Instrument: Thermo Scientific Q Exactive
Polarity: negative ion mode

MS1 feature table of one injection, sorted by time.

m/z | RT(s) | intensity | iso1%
144.992 | 162 | 3.6e4 | -
152.035 | 163 | 4.2e4 | -
191.859 | 163 | 3.1e4 | -
119.947 | 164 | 3.4e5 | -
157.037 | 164 | 3.0e5 | -
121.944 | 164 | 1.1e5 | -
165.837 | 164 | 6.4e4 | -
242.042 | 164 | 4.2e4 | -
114.031 | 164 | 3.2e4 | -
141.071 | 164 | 2.8e5 | -
167.837 | 164 | 1.7e5 | -
187.861 | 164 | 7.4e4 | -
232.975 | 165 | 3.3e4 | -
141.070 | 166 | 2.9e5 | -
189.858 | 166 | 4.9e4 | -
91.031 | 166 | 3.9e4 | -
112.015 | 166 | 3.6e4 | -
177.040 | 166 | 3.4e4 | -
141.030 | 167 | 3.6e4 | -
127.001 | 168 | 2.1e5 | -
155.010 | 169 | 4.9e4 | -
222.937 | 169 | 4.0e4 | -
83.050 | 169 | 3.1e4 | -
187.042 | 170 | 3.9e4 | -
133.032 | 170 | 8.1e4 | -
115.021 | 170 | 7.3e4 | -
164.140 | 170 | 5.6e4 | -
158.989 | 170 | 5.1e4 | -
154.947 | 170 | 4.1e4 | -
120.988 | 170 | 3.6e4 | -
171.027 | 170 | 3.6e4 | -
155.874 | 171 | 3.0e5 | -
307.112 | 171 | 1.2e5 | -
157.871 | 171 | 6.5e4 | -
83.050 | 171 | 3.5e4 | -
174.992 | 172 | 7.8e4 | -
203.023 | 172 | 7.7e4 | -
202.026 | 172 | 7.3e4 | -
159.869 | 172 | 4.4e4 | -
263.012 | 172 | 3.1e4 | -
185.045 | 172 | 2.9e4 | -
136.862 | 172 | 1.3e5 | -
157.872 | 172 | 1.0e5 | -
138.860 | 172 | 9.2e4 | -
164.042 | 173 | 6.0e4 | -
219.077 | 173 | 6.0e4 | -
137.991 | 173 | 4.6e4 | -
180.924 | 174 | 1.7e5 | -
165.038 | 174 | 1.3e5 | -
269.212 | 174 | 6.9e4 | -
103.025 | 174 | 5.3e4 | -
299.006 | 174 | 4.4e4 | -
305.023 | 174 | 5.6e4 | -
118.005 | 174 | 2.9e4 | -
141.071 | 175 | 3.0e5 | -
142.998 | 175 | 2.7e5 | -
121.072 | 175 | 4.7e4 | -
314.946 | 175 | 4.0e4 | -
96.962 | 175 | 2.9e4 | -
164.139 | 176 | 1.6e5 | -
218.206 | 176 | 1.1e5 | -
164.005 | 176 | 8.1e4 | -
222.030 | 176 | 6.2e4 | -
218.002 | 176 | 5.6e4 | -
187.107 | 176 | 3.4e4 | -
168.013 | 176 | 3.1e4 | -
143.991 | 176 | 1.1e5 | -
127.997 | 176 | 6.1e4 | -
182.922 | 176 | 6.1e4 | -
130.059 | 176 | 4.5e4 | -
255.981 | 176 | 3.8e4 | -
139.020 | 176 | 3.0e4 | -
260.122 | 176 | 3.0e4 | -
153.031 | 176 | 2.9e4 | -
244.100 | 177 | 1.8e5 | -
300.106 | 177 | 7.9e4 | -
133.051 | 177 | 6.5e4 | -
165.069 | 177 | 4.9e4 | -
322.077 | 177 | 4.9e4 | -
216.088 | 177 | 4.3e4 | -
349.187 | 177 | 4.1e4 | -
124.984 | 177 | 3.3e4 | -
307.095 | 177 | 3.1e4 | -
175.025 | 178 | 2.9e5 | 7
160.936 | 178 | 1.2e5 | -
116.051 | 178 | 1.1e5 | -
185.118 | 178 | 9.5e4 | -
285.086 | 178 | 9.4e4 | -
158.939 | 178 | 9.1e4 | -
234.976 | 178 | 8.3e4 | -
328.078 | 178 | 6.2e4 | -
243.103 | 178 | 5.0e4 | -
120.038 | 178 | 3.1e4 | -
299.150 | 178 | 2.9e4 | -
171.103 | 178 | 2.7e5 | 11
143.021 | 178 | 2.3e5 | -
146.082 | 178 | 1.8e5 | -
88.040 | 178 | 1.8e5 | -
177.077 | 178 | 9.3e4 | -
437.214 | 178 | 5.5e4 | -
158.061 | 178 | 5.1e4 | -
249.049 | 178 | 4.4e4 | -
169.087 | 179 | 1.2e5 | -
144.045 | 179 | 1.2e5 | -
82.041 | 179 | 8.1e4 | -
283.972 | 179 | 4.9e4 | -
159.939 | 179 | 4.3e4 | -
72.009 | 179 | 2.9e4 | -
162.056 | 179 | 1.4e5 | -
253.031 | 179 | 1.4e5 | -
181.009 | 179 | 7.1e4 | -
239.060 | 179 | 6.0e4 | -
149.061 | 179 | 5.1e4 | -
216.041 | 179 | 4.0e4 | -
162.020 | 179 | 3.1e4 | -
219.101 | 179 | 3.0e4 | -
140.963 | 180 | 3.0e5 | -
165.056 | 180 | 7.1e4 | -
118.066 | 180 | 4.7e4 | -
101.981 | 180 | 3.3e4 | -
186.077 | 180 | 3.1e4 | -
98.949 | 180 | 2.9e4 | -
151.026 | 180 | 1.2e5 | -
246.981 | 180 | 6.7e4 | -
157.077 | 180 | 3.7e4 | -
141.071 | 181 | 2.0e5 | -
295.050 | 181 | 5.2e4 | -
254.852 | 181 | 3.6e4 | -
199.098 | 182 | 1.6e5 | -
204.971 | 182 | 4.9e4 | -
191.093 | 182 | 3.6e4 | -
121.073 | 182 | 3.5e4 | -
341.076 | 182 | 3.5e4 | -
166.994 | 182 | 2.9e4 | -
140.963 | 182 | 2.5e5 | -
79.957 | 182 | 1.9e5 | -
401.098 | 182 | 3.2e4 | -
227.129 | 182 | 3.0e4 | -
143.916 | 183 | 6.1e4 | -
153.017 | 183 | 3.0e4 | -
254.015 | 183 | 3.1e5 | 8
142.999 | 183 | 1.6e5 | -
137.036 | 183 | 8.6e4 | -
83.001 | 183 | 6.7e4 | -
288.014 | 183 | 3.5e4 | -
269.964 | 184 | 3.1e4 | -
183.963 | 184 | 2.9e4 | -
236.005 | 185 | 1.3e5 | -
83.050 | 185 | 4.3e4 | -
255.197 | 185 | 3.2e4 | -
311.975 | 185 | 3.0e4 | -
113.989 | 185 | 2.9e4 | -
124.052 | 185 | 2.2e5 | -
322.069 | 185 | 1.3e5 | -
224.803 | 185 | 3.4e4 | -
124.040 | 185 | 3.3e4 | -
349.187 | 185 | 3.1e4 | -
74.024 | 186 | 1.6e5 | -
114.020 | 186 | 7.8e4 | -
144.067 | 186 | 5.2e4 | -
229.144 | 186 | 5.2e4 | -
273.000 | 186 | 4.5e4 | -
161.065 | 186 | 3.5e4 | -
131.054 | 186 | 3.4e4 | -
201.088 | 186 | 2.9e4 | -
497.172 | 186 | 5.5e4 | -
215.104 | 186 | 4.7e4 | -
124.906 | 186 | 3.1e4 | -
384.088 | 187 | 2.4e5 | -
250.068 | 187 | 7.0e4 | -
125.097 | 187 | 5.7e4 | -
125.036 | 187 | 4.4e4 | -
169.062 | 187 | 3.1e4 | -
213.113 | 187 | 2.9e4 | -
102.020 | 188 | 1.5e5 | -
181.014 | 188 | 1.4e5 | -
200.020 | 188 | 9.4e4 | -
181.029 | 188 | 8.0e4 | -
279.095 | 188 | 6.9e4 | -
247.082 | 188 | 5.1e4 | -
177.040 | 188 | 4.9e4 | -
139.040 | 188 | 3.6e4 | -
418.001 | 188 | 3.4e4 | -
157.025 | 188 | 3.4e4 | -
139.051 | 188 | 3.1e4 | -
171.066 | 188 | 3.0e5 | -
96.960 | 188 | 2.8e5 | -
337.044 | 188 | 2.4e5 | -
319.094 | 188 | 1.6e5 | -
278.070 | 188 | 1.5e5 | -
105.019 | 188 | 1.5e5 | -
144.030 | 188 | 1.4e5 | -
127.077 | 188 | 1.3e5 | -
259.073 | 188 | 1.3e5 | -
173.057 | 188 | 1.2e5 | -
203.092 | 188 | 1.2e5 | -
245.103 | 188 | 1.1e5 | -
173.093 | 188 | 1.0e5 | -
238.089 | 188 | 8.8e4 | -
238.091 | 188 | 7.9e4 | -
